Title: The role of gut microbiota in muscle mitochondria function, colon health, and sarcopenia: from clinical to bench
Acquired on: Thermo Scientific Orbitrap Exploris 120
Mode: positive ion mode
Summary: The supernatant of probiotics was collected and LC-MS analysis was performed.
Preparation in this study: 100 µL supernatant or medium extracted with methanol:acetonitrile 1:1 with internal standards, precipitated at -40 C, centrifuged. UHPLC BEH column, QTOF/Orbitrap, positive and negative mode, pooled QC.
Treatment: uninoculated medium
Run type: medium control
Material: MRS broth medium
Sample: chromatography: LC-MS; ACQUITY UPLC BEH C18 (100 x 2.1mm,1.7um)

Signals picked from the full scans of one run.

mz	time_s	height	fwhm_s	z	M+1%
693.3	278	5.4e5	4	1	47
580.3	278	5.3e5	3	-	-
750.9	279	2.6e6	3	1	29
683.8	279	2.2e6	3	1	31
507.7	279	2.1e6	3	1	36
751.4	279	1.8e6	3	1	17
684.3	279	1.5e6	3	-	-
847.9	279	8.9e5	3	1	73
1014.5	279	8.6e5	3	1	56
473.7	279	8.1e5	3	-	-
1026.5	279	6.0e5	3	1	76
303.2	280	2.7e6	4	1	18
945.5	280	2.5e6	3	1	50
878.9	280	2.2e6	3	1	58
879.4	280	2.1e6	3	-	-
508.3	280	1.3e6	4	-	-
613.3	280	1.3e6	3	-	-
756.3	280	9.5e5	3	1	43
848.4	280	9.3e5	3	1	24
667.3	280	8.7e5	3	-	-
1027.0	280	7.6e5	3	-	-
756.8	280	7.6e5	3	1	27
812.9	280	6.9e5	3	1	78
814.1	280	6.9e5	3	-	-
610.8	280	6.2e5	4	1	40
590.3	280	4.9e6	3	1	9
483.2	280	4.6e6	4	1	14
411.2	280	2.4e6	4	-	-
436.2	280	2.3e6	4	-	-
483.7	280	2.1e6	4	-	-
950.9	280	1.5e6	3	1	52
951.4	280	1.3e6	3	1	47
436.7	280	1.2e6	4	-	-
691.8	280	1.1e6	3	1	31
411.7	280	9.8e5	4	-	-
872.4	280	8.7e5	4	-	-
456.2	280	7.9e5	3	-	-
1108.0	280	6.8e5	3	1	74
687.3	280	6.5e5	4	-	-
1022.0	280	6.3e5	2	1	70
871.4	280	6.0e5	3	-	-
959.9	280	5.9e5	3	1	59
1108.5	280	5.4e5	4	1	54
727.8	280	5.4e5	3	-	-
1022.5	280	5.3e5	4	1	60
994.5	281	2.4e6	3	1	27
994.8	281	2.4e6	3	-	-
819.4	281	2.0e6	3	1	18
203.1	281	1.9e6	8	1	10
819.7	281	1.8e6	3	-	-
791.4	281	1.7e6	4	1	31
819.1	281	1.6e6	3	1	56
994.2	281	1.5e6	4	1	92
791.9	281	1.4e6	3	1	16
1054.0	281	1.4e6	3	1	28
686.7	281	1.1e6	3	-	-
1053.5	281	1.1e6	4	1	68
687.0	281	1.1e6	4	-	-
921.9	281	7.8e5	3	-	-
1048.5	281	7.4e5	3	-	-
692.3	281	6.0e5	3	-	-
880.4	282	4.9e6	3	1	49
880.9	282	4.4e6	3	1	20
564.3	282	2.7e6	3	1	16
564.8	282	1.2e6	3	-	-
1104.0	282	9.1e5	4	-	-
1103.5	282	8.9e5	3	1	82
823.4	282	3.9e6	3	1	41
823.9	282	3.2e6	3	1	21
561.8	282	2.6e6	3	1	24
961.4	282	1.8e6	3	1	48
961.9	282	1.5e6	3	1	25
568.9	282	1.2e6	3	-	-
748.9	282	1.1e6	3	-	-
569.3	282	1.0e6	3	-	-
852.9	282	1.0e6	3	1	43
853.4	282	9.7e5	3	-	-
549.2	282	9.5e5	3	-	-
1032.0	282	7.4e5	3	1	47
1032.5	282	6.9e5	3	1	34
549.6	282	6.1e5	3	-	-
730.3	283	4.9e6	3	1	10
730.7	283	2.7e6	3	-	-
517.3	283	1.7e6	3	1	28
562.3	283	1.5e6	3	-	-
731.0	283	1.3e6	3	-	-
464.7	283	1.0e6	5	-	-
259.2	283	9.2e5	9	-	-
1095.0	283	7.7e5	3	-	-
473.7	283	6.7e5	3	-	-
1094.5	283	6.5e5	4	1	60
784.0	284	2.3e6	3	1	22
784.4	284	2.1e6	3	1	23
784.7	284	1.5e6	3	1	22
829.4	284	5.6e5	4	1	42
670.8	284	3.5e6	3	1	34
671.3	284	2.8e6	3	-	-
133.1	284	1.8e6	6	1	7
340.2	284	1.5e6	3	-	-
504.2	284	1.4e6	3	-	-
868.9	284	8.3e5	3	1	44
504.7	284	7.7e5	3	-	-
596.3	284	7.1e5	3	-	-
869.4	284	6.6e5	3	-	-
679.4	284	6.1e5	3	1	60
596.8	284	5.7e5	3	-	-
545.8	284	5.5e5	3	-	-
666.8	285	7.3e6	2	-	-
747.9	285	4.5e6	3	1	32
748.4	285	3.6e6	3	1	17
291.2	285	8.8e5	4	-	-
786.4	285	8.3e5	3	-	-
546.3	285	6.9e5	3	-	-
585.3	285	6.9e5	4	-	-
175.1	286	7.5e6	3	-	-
638.3	286	1.4e6	3	1	41
427.7	286	1.4e6	4	-	-
709.4	286	1.3e6	3	-	-
709.9	286	1.2e6	3	-	-
638.8	286	9.9e5	3	-	-
760.1	286	9.8e5	4	-	-
738.4	286	9.0e5	3	1	32
1062.5	286	8.2e5	5	-	-
369.7	286	8.0e5	4	-	-
675.3	286	7.7e5	4	1	20
515.3	286	7.5e5	4	-	-
759.7	286	6.8e5	3	-	-
954.4	286	6.2e5	3	1	42
1062.2	286	5.8e5	3	-	-
667.8	286	5.2e6	3	-	-
442.7	286	1.6e6	4	1	17
652.6	286	1.1e6	3	1	26
653.0	286	1.1e6	3	-	-
674.8	286	9.7e5	3	-	-
760.9	286	8.7e5	3	-	-
677.8	286	8.3e5	4	1	53
761.4	286	7.3e5	3	-	-
653.3	286	6.8e5	5	-	-
790.9	286	6.7e5	3	-	-
678.3	286	6.0e5	4	-	-
790.4	286	5.8e5	4	-	-
896.9	287	1.5e6	3	-	-
896.4	287	1.5e6	4	1	47
707.0	287	1.1e6	3	-	-
543.6	287	9.8e5	3	-	-
443.2	287	9.7e5	4	-	-
543.9	287	8.3e5	3	-	-
706.7	287	6.8e5	5	-	-
508.2	287	6.7e5	3	-	-
582.2	287	6.5e5	3	-	-
582.6	287	6.2e5	3	-	-
872.9	287	6.1e5	4	-	-
649.3	287	5.9e5	3	-	-
814.1	287	5.8e5	3	-	-
707.3	287	5.3e5	3	-	-
713.9	288	1.3e6	3	1	38
163.1	288	1.2e6	5	-	-
714.4	288	9.9e5	3	-	-
535.3	288	9.4e5	3	1	19
873.4	288	7.3e5	3	-	-
865.4	288	6.7e5	3	-	-
865.1	288	5.9e5	3	1	74
158.1	288	3.8e6	8	1	7
116.1	288	3.0e6	8	-	-
806.1	288	1.7e6	3	-	-
157.1	288	1.4e6	8	-	-
224.1	288	1.2e6	7	-	-
523.3	288	1.1e6	5	1	24
604.6	288	9.7e5	3	-	-
805.7	288	9.1e5	4	1	50
806.4	288	9.0e5	4	-	-
409.2	288	7.6e5	3	-	-
292.2	288	5.7e5	6	-	-
349.2	289	5.6e6	5	1	12
811.4	289	2.6e6	4	-	-
811.7	289	2.2e6	3	-	-
811.1	289	2.1e6	3	1	51
608.8	289	2.0e6	3	-	-
609.1	289	1.3e6	3	-	-
904.4	289	1.1e6	3	1	44
254.1	289	8.3e5	6	-	-
604.8	289	8.0e5	4	-	-
816.7	290	1.5e6	3	-	-
608.6	290	1.2e6	4	-	-
197.1	290	9.9e5	8	-	-
816.4	290	9.2e5	5	1	41
613.1	290	7.8e5	3	-	-
817.1	290	7.4e5	4	-	-
997.8	290	7.1e5	3	-	-
550.3	290	6.9e5	3	-	-
605.1	290	6.6e5	4	-	-
245.1	290	5.6e5	2	-	-
612.8	290	1.6e6	4	-	-
612.3	291	1.2e6	4	1	43
328.2	291	1.0e6	5	-	-
448.2	291	6.2e5	3	-	-
252.1	292	2.7e6	5	1	12
239.1	292	6.7e5	5	-	-
870.7	292	7.1e5	3	-	-
84.1	293	4.2e6	5	1	6
314.2	293	1.3e6	3	-	-
129.1	293	1.3e6	5	-	-
491.8	293	1.2e6	10	1	15
169.1	293	6.6e5	6	-	-
344.2	294	3.0e6	5	1	15
467.9	294	7.2e5	4	-	-
468.2	294	5.6e5	3	-	-
363.2	294	5.4e5	4	-	-
374.2	294	1.3e6	4	-	-
409.5	294	6.9e5	3	-	-
399.2	295	1.1e6	4	-	-
165.6	295	1.1e6	5	-	-
497.6	295	9.8e5	3	-	-
492.3	295	7.1e5	7	-	-
830.6	296	9.3e5	2	-	-
830.9	296	8.3e5	3	-	-
497.9	296	7.3e5	4	-	-
834.6	296	2.0e6	3	1	27
834.9	296	1.8e6	3	-	-
834.4	296	1.4e6	3	1	38
835.1	296	1.2e6	3	-	-
302.2	296	9.1e5	4	-	-
875.4	296	6.9e5	3	-	-
875.1	296	6.2e5	3	-	-
875.6	296	6.1e5	3	-	-
838.9	297	1.4e6	3	1	27
838.6	297	1.3e6	4	1	21
839.1	297	1.0e6	3	1	22
838.4	297	9.4e5	4	1	29
377.2	297	5.9e5	5	-	-
379.2	298	1.4e6	4	1	20
332.2	298	9.8e5	4	-	-
251.2	299	1.3e6	5	-	-
161.1	300	1.8e6	5	-	-
511.3	300	1.3e6	3	1	27
360.7	300	9.2e5	3	1	16
256.2	300	1.4e6	4	1	20
270.2	300	5.5e5	4	1	23
556.3	301	5.8e5	3	-	-
207.6	302	6.3e5	4	-	-
246.2	302	2.3e6	3	-	-
356.7	303	4.7e6	3	-	-
369.7	304	7.6e5	4	-	-
517.8	304	7.3e5	5	1	18
357.2	305	7.9e6	4	1	17
577.8	305	1.8e6	4	1	22
578.3	305	1.1e6	4	1	10
277.7	305	1.1e6	5	-	-
179.1	305	1.1e6	5	-	-
437.3	305	7.6e5	3	-	-
689.3	305	6.0e5	3	1	24
264.2	305	5.6e5	5	-	-
393.2	306	6.1e5	3	-	-
398.7	306	3.9e6	3	-	-
413.2	306	6.1e5	5	-	-
188.2	307	1.7e6	32	-	-
294.2	308	3.5e6	9	1	14
324.2	308	1.5e6	4	1	9
465.3	308	7.4e5	4	1	18
369.2	308	1.7e6	5	1	18
338.2	308	7.6e5	23	-	-
286.2	310	7.9e5	5	1	13
313.7	310	6.6e5	5	-	-
254.2	310	5.5e5	5	1	28
313.2	310	1.8e6	5	-	-
280.1	310	1.6e6	22	-	-
234.1	310	1.3e6	20	-	-
233.1	310	7.8e5	20	-	-
157.6	310	5.8e5	6	-	-
294.2	311	3.6e6	16	-	-
235.1	311	1.9e6	13	1	8
276.1	311	1.5e6	24	-	-
328.1	311	1.2e6	22	1	16
247.1	311	1.2e6	5	-	-
496.8	311	1.1e6	6	1	17
262.1	311	7.9e5	22	-	-
318.1	312	8.0e5	24	-	-
156.1	314	1.1e6	35	-	-
72.1	314	5.9e5	97	-	-
268.1	336	5.7e5	4	-	-
